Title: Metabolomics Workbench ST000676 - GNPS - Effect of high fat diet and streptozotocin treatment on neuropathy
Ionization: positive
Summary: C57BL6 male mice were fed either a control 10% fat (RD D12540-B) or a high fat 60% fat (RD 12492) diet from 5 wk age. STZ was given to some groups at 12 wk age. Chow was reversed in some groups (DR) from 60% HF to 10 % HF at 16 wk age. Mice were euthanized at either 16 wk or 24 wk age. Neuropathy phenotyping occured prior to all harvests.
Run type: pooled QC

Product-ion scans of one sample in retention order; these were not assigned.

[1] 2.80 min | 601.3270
m/z (Th),Abund (%)
71.0639,38.3
601.3201,100.0

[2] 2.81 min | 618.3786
m/z (Th),Abund (%)
88.0757,0.7
88.1140,16.7
339.2465,1.6
531.2788,2.3
618.3818,100.0

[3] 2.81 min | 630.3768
m/z (Th),Abund (%)
100.1146,17.4
119.0863,15.3
133.0645,12.9
307.1194,3.9
531.2814,43.5
613.4448,8.3
630.3810,100.0

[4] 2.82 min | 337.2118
m/z (Th),Abund (%)
59.0629,100.0
279.0882,16.9
337.2148,97.6

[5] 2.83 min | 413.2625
m/z (Th),Abund (%)
301.1404,11.4
413.2686,100.0

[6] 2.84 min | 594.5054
m/z (Th),Abund (%)
279.2290,6.6
391.3438,2.6
415.3769,2.7
435.1588,2.7
435.1965,4.6
443.3746,2.8
449.3416,2.8
523.4444,5.0
523.4634,7.0
541.4455,8.2
541.4824,4.1
553.2643,3.1
558.4583,11.4
559.4726,100.0
576.4638,8.4
577.4788,60.3
577.5222,3.2
594.5021,32.6

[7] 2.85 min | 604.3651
m/z (Th),Abund (%)
74.0742,1.8
74.0991,19.9
323.2806,30.3
326.2774,19.0
441.3360,13.3
604.3640,100.0

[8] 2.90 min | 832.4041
m/z (Th),Abund (%)
302.1523,3.3
553.2554,42.8
554.2167,4.8
554.2608,100.0
658.4398,2.4
772.2549,2.6
832.4056,39.8

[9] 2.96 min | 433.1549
m/z (Th),Abund (%)
59.0633,4.8
119.0848,16.7
415.3651,6.3
416.2093,66.4
416.2415,31.6
433.1581,100.0

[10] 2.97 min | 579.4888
m/z (Th),Abund (%)
301.1392,100.0
561.4902,7.9

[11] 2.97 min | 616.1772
m/z (Th),Abund (%)
281.2483,4.0
282.2552,19.9
318.2754,8.4
498.1505,2.6
557.1675,16.7
616.1711,100.0

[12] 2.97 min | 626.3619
m/z (Th),Abund (%)
88.1150,27.2
346.2603,2.9
433.3767,19.2
626.3663,100.0

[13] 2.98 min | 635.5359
m/z (Th),Abund (%)
59.0674,19.2
133.0858,7.2
355.2204,100.0
532.2859,86.4
553.2391,14.7
553.2668,58.7
635.5287,58.4

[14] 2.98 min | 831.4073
m/z (Th),Abund (%)
301.1434,6.4
301.1534,2.1
553.2547,100.0
831.4078,31.2

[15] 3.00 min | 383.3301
m/z (Th),Abund (%)
81.0733,3.2
247.2431,2.1
301.1434,26.2
383.3313,100.0

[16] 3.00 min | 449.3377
m/z (Th),Abund (%)
59.0626,100.0

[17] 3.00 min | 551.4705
m/z (Th),Abund (%)
120.0913,5.7
435.3394,3.6
533.4563,77.6
533.4760,12.0
534.2841,25.4
551.4712,100.0

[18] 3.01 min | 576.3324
m/z (Th),Abund (%)
119.0872,16.7
133.0648,9.2
157.1060,2.1
243.0998,4.3
263.1296,7.3
280.1597,2.1
307.1157,2.2
397.1923,7.0
411.1874,10.8
531.2791,100.0
540.4563,6.7
559.3090,2.9
576.3364,67.1

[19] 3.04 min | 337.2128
m/z (Th),Abund (%)
59.0630,98.9
225.1479,7.6
279.0958,3.4
337.2143,100.0

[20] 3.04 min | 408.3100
m/z (Th),Abund (%)
81.0221,11.1
108.0370,3.2
149.0237,91.7
167.0430,15.9
221.1763,45.9
221.1944,9.2
236.1567,9.5
250.1794,100.0
251.0426,19.5
266.1769,44.9
279.1476,10.3
391.2816,54.9
391.2983,12.2
406.3002,31.1

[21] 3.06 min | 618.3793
m/z (Th),Abund (%)
88.1115,15.0
337.2393,6.8
338.2411,8.5
500.1700,8.3
559.1740,4.4
573.3154,2.2
618.3719,100.0

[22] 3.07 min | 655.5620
m/z (Th),Abund (%)
59.0625,7.3
170.8073,2.3
171.0232,2.3
229.0627,2.0
526.1627,2.0
582.1888,2.1
582.2537,23.1
638.3046,80.9
638.3373,34.2
638.3900,1.7
655.5652,100.0

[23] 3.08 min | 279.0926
m/z (Th),Abund (%)
121.0280,4.2
149.0234,100.0
205.0858,13.8

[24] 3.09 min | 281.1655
m/z (Th),Abund (%)
122.0356,6.7
149.0238,54.9
150.0258,100.0
151.0285,88.5
205.0855,7.6
206.0909,17.7
207.0920,30.0
239.1467,5.5
263.2370,5.7
281.1638,21.8

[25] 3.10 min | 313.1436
m/z (Th),Abund (%)
83.0845,6.6
91.0555,87.0
149.0231,100.0
205.0869,43.2
239.0733,23.7

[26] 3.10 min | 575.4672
m/z (Th),Abund (%)
59.0633,8.2
149.0228,22.8
187.0305,2.9
205.0866,22.0
206.0871,16.0
279.1562,8.6
279.1715,7.1
280.1527,5.3
280.1599,8.9
280.1711,17.2
539.4424,9.9
557.4521,44.2
575.4723,100.0

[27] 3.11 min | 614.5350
m/z (Th),Abund (%)
123.1137,3.7
125.1320,5.0
147.1184,3.4
173.1305,2.9
183.1321,5.6
185.1168,9.8
245.2228,11.4
245.2385,6.9
263.2373,26.9
281.2483,81.3
299.2570,26.7
317.2699,79.5
336.1330,7.6
561.4813,22.7
579.5090,100.0
597.5149,68.4
597.5452,9.5
614.5394,64.6

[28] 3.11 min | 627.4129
m/z (Th),Abund (%)
219.1772,100.0
301.1390,17.9
567.2688,8.2
610.4259,17.0

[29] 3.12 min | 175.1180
m/z (Th),Abund (%)
60.0596,9.0
70.0665,54.6
116.0741,22.9
130.0929,1.9
130.1050,9.5
158.0913,22.0
160.1038,6.3
175.1209,100.0

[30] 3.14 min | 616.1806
m/z (Th),Abund (%)
119.0911,1.4
281.2430,2.9
282.2507,1.8
317.2817,0.8
539.2869,1.5
557.1370,0.8
557.1606,7.2
557.1970,5.1
580.5150,2.1
581.5135,1.2
598.5261,1.6
599.3680,1.6
599.5243,0.9
616.1795,100.0

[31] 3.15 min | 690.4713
m/z (Th),Abund (%)
184.0723,11.3
324.2434,1.3
345.2133,3.0
346.2236,2.3
406.2305,2.1
608.5079,2.6
616.4442,1.3
629.4899,4.5
630.3767,0.9
630.4836,25.8
630.5218,3.7
649.4569,4.5
690.4706,100.0

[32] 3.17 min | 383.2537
m/z (Th),Abund (%)
301.1392,6.0
309.1993,2.3
323.2299,75.9
383.2565,100.0

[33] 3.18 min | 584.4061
m/z (Th),Abund (%)
220.1768,3.1
245.2191,1.1
277.2224,4.6
513.4444,1.6
525.3295,21.7
525.3535,4.7
549.4396,1.6
567.4691,6.5
567.4826,8.2
584.4076,100.0

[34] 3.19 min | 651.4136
m/z (Th),Abund (%)
59.0628,24.0
367.2649,89.9
367.2865,59.9
399.2962,100.0

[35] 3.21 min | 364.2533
m/z (Th),Abund (%)
71.0889,2.9
149.0142,4.2
254.2565,6.1
255.2500,7.5
272.2735,5.6
273.2829,5.6
323.2262,100.0
327.2823,4.6
328.2834,2.3
328.2970,3.9
329.2938,75.8
341.2371,9.4
346.3082,12.7
347.2859,3.2
347.3067,80.7
364.2555,14.6

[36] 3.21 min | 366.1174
m/z (Th),Abund (%)
88.0776,8.0
88.1135,100.0
279.0891,7.1

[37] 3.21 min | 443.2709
m/z (Th),Abund (%)
309.2107,51.7
323.2274,100.0
324.2298,4.0
341.2460,4.1
383.2477,36.2
383.2941,2.3
443.2657,65.8

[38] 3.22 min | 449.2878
m/z (Th),Abund (%)
59.0633,26.8
104.9899,8.0
307.2442,4.9
315.2276,5.6
367.2832,100.0
389.2620,35.8
431.3788,6.6
449.2870,40.7

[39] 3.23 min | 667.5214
m/z (Th),Abund (%)
309.2086,15.7
323.2251,10.6
323.2529,1.0
327.2268,0.6
382.2682,0.7
383.2460,4.0
607.4224,0.6
607.4520,0.9
607.4929,11.8
607.5196,2.9
667.5175,100.0

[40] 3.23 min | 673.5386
m/z (Th),Abund (%)
329.2411,95.0
367.2835,15.7
389.2597,7.9
613.5162,2.5
673.5347,100.0

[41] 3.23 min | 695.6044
m/z (Th),Abund (%)
59.0633,2.9
350.3121,2.7
351.3086,100.0
580.5000,2.6
580.5377,59.3
580.5816,3.5
635.4261,9.2
635.4498,6.2
635.4832,2.8
695.6060,48.5

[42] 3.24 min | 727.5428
m/z (Th),Abund (%)
309.1999,2.3
309.2154,7.8
323.2238,3.1
383.2430,5.0
443.2707,16.7
607.4941,7.9
667.5175,100.0
727.5394,16.8

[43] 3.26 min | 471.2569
m/z (Th),Abund (%)
59.0628,1.9
413.2692,4.4
413.2883,2.3
436.3851,15.3
454.2288,2.7
454.3807,5.7
471.2581,100.0

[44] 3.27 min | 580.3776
m/z (Th),Abund (%)
145.0663,2.9
184.0690,4.9
219.1743,11.9
301.1404,90.6
302.1210,2.1
302.1462,100.0
524.3600,4.1
545.4883,9.8
562.4916,19.0
562.5207,11.4
580.3785,2.4

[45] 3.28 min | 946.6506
m/z (Th),Abund (%)
556.2581,2.2
602.3580,100.0
886.4055,4.1
946.6421,7.5

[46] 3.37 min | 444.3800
m/z (Th),Abund (%)
59.0630,19.0
185.1208,1.2
310.2094,1.8
310.2204,0.8
323.2241,8.0
324.2306,21.6
381.3741,6.4
383.2440,0.6
384.2478,8.7
409.3628,1.8
409.3730,1.5
427.3788,2.5
444.3802,100.0

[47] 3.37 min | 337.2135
m/z (Th),Abund (%)
59.0621,100.0
127.0505,4.0
337.2178,84.8

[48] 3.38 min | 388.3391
m/z (Th),Abund (%)
101.0585,10.8
111.0395,9.8
129.0539,46.7
147.0620,10.3
147.0734,2.0
241.1775,12.0
259.1878,22.1
371.2113,6.6
371.3180,100.0
388.3378,32.8

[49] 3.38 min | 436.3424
m/z (Th),Abund (%)
57.0729,3.9
113.1294,7.4
149.0245,19.8
279.1654,1.9
377.1281,13.5
391.2835,60.1
436.3384,100.0

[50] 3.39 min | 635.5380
m/z (Th),Abund (%)
59.0618,5.5
357.1935,1.7
617.5056,1.1
618.3069,7.8
618.4407,2.2
635.5291,100.0

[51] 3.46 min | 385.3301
m/z (Th),Abund (%)
57.0717,3.7
102.1304,3.8
368.3772,16.7
385.3344,100.0

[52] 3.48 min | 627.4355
m/z (Th),Abund (%)
59.0590,23.3
59.0659,100.0
567.3811,96.4

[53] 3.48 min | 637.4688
m/z (Th),Abund (%)
59.0639,3.4
165.0274,2.0
177.1110,2.7
337.0304,3.1
353.1847,10.2
393.0933,3.0
486.2994,4.5
525.1955,8.1
577.2102,4.9
581.2324,8.6
581.2682,16.3
581.2969,1.2
619.4031,11.4
628.9594,8.9
637.4611,100.0

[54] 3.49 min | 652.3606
m/z (Th),Abund (%)
88.1129,8.4
88.1207,3.3
652.3568,100.0

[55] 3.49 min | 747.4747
m/z (Th),Abund (%)
177.0894,3.8
219.1654,3.4
276.0918,6.3
400.1558,4.6
456.2052,4.9
506.1848,22.3
506.2089,10.1
562.2455,19.2
562.2652,25.1
600.3235,23.8
618.2936,9.9
618.3170,88.8
618.3631,4.7
674.3810,23.5
674.4147,8.4
730.4380,3.1
730.4638,10.8
747.4749,100.0

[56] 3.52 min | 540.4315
m/z (Th),Abund (%)
165.0909,7.9
191.1064,20.2
193.0972,3.7
251.2008,4.9
253.1095,24.4
271.1120,4.4
271.1252,11.4
327.2219,4.2
389.2884,3.0
403.0149,3.1
469.4079,7.5
487.3932,8.5
505.4289,9.5
523.3477,3.1
523.3823,20.2
523.4029,28.6
523.4267,18.5
540.4318,100.0

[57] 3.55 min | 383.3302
m/z (Th),Abund (%)
57.0746,4.1
67.0593,3.3
109.1034,27.2
127.1105,12.1
301.1381,100.0
323.2209,7.3
365.3504,7.7

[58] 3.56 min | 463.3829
m/z (Th),Abund (%)
125.0609,28.4
137.0612,6.0
167.0701,69.0
185.1272,6.9
337.3545,42.1
403.3537,100.0
427.3522,42.1
445.3512,21.5

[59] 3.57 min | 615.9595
m/z (Th),Abund (%)
85.0984,15.7
133.0898,29.4
281.2387,28.5
282.2575,100.0
557.1550,20.1

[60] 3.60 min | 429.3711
m/z (Th),Abund (%)
59.0605,31.6
59.0676,25.2
165.0894,100.0

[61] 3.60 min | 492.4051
m/z (Th),Abund (%)
60.0831,2.2
102.1297,75.2
411.0884,2.9
492.4102,100.0

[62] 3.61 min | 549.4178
m/z (Th),Abund (%)
89.0622,5.8
204.9794,8.8
252.2027,19.5
317.1080,21.9
489.2463,74.7
489.2588,27.2
490.2542,54.4
532.2769,99.2
540.8975,100.0

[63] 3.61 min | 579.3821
m/z (Th),Abund (%)
125.0974,2.2
301.1413,100.0
543.4687,2.3
543.4918,4.6
561.4760,4.7
561.5037,4.7
579.3739,26.8

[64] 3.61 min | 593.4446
m/z (Th),Abund (%)
59.0618,4.1
109.1043,7.5
279.2316,3.0
576.3221,17.2
576.4848,8.6
584.9241,13.0
593.4420,100.0

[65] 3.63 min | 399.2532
m/z (Th),Abund (%)
59.0684,1.2
88.1105,5.8
102.1240,6.3
143.0107,5.6
175.0125,2.0
256.9646,9.9
298.3174,24.1
299.1511,13.4
338.9594,14.2
382.3243,9.1
399.2533,100.0

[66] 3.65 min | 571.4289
m/z (Th),Abund (%)
119.0881,1.3
133.0828,2.6
255.2341,2.6
256.2300,1.9
385.3675,3.2
413.2778,13.1
467.1916,0.9
490.4790,7.2
508.4717,1.8
536.4780,0.9
554.4664,2.9
562.9163,30.2
571.4254,100.0

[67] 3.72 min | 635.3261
m/z (Th),Abund (%)
59.0644,0.7
163.1092,1.4
219.1753,3.5
223.0577,1.0
241.1922,1.7
271.2192,2.9
279.1101,2.2
353.1855,1.6
361.0974,4.0
467.1244,1.2
467.1487,2.4
523.1820,1.0
523.2068,15.9
579.2675,16.9
635.3256,100.0

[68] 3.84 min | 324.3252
m/z (Th),Abund (%)
131.0752,1.2
149.0218,22.4
205.0909,8.3
279.1593,14.8
279.1717,3.5
289.1729,1.8
307.1366,3.7
324.3276,100.0

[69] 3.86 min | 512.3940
m/z (Th),Abund (%)
219.2071,6.1
327.2073,11.2
379.3551,28.2
381.3357,30.3
403.3573,12.5
407.3428,8.3
421.3740,25.5
421.3935,12.7
435.3275,13.0
449.3456,8.8
449.3681,64.8
467.3759,67.1
477.2353,18.1
477.3679,18.1
477.4018,27.1
495.3574,13.8
495.3788,41.4
512.3898,100.0

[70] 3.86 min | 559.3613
m/z (Th),Abund (%)
147.1176,2.5
559.3584,100.0

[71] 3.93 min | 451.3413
m/z (Th),Abund (%)
59.0669,100.0
60.0629,5.7
60.0711,34.0
451.3411,54.4

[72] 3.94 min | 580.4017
m/z (Th),Abund (%)
91.0614,3.1
119.0845,31.7
275.2146,2.7
301.1388,26.6
301.1517,5.7
302.1512,47.1
429.2939,5.1
561.5872,3.9
563.3438,5.9
563.3799,100.0
580.4029,60.0

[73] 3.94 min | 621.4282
m/z (Th),Abund (%)
59.0637,100.0

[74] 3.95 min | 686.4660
m/z (Th),Abund (%)
149.0231,26.0
167.0327,7.1
205.0847,6.2
279.1591,25.2
296.1847,2.2
391.2856,100.0
686.4750,2.7
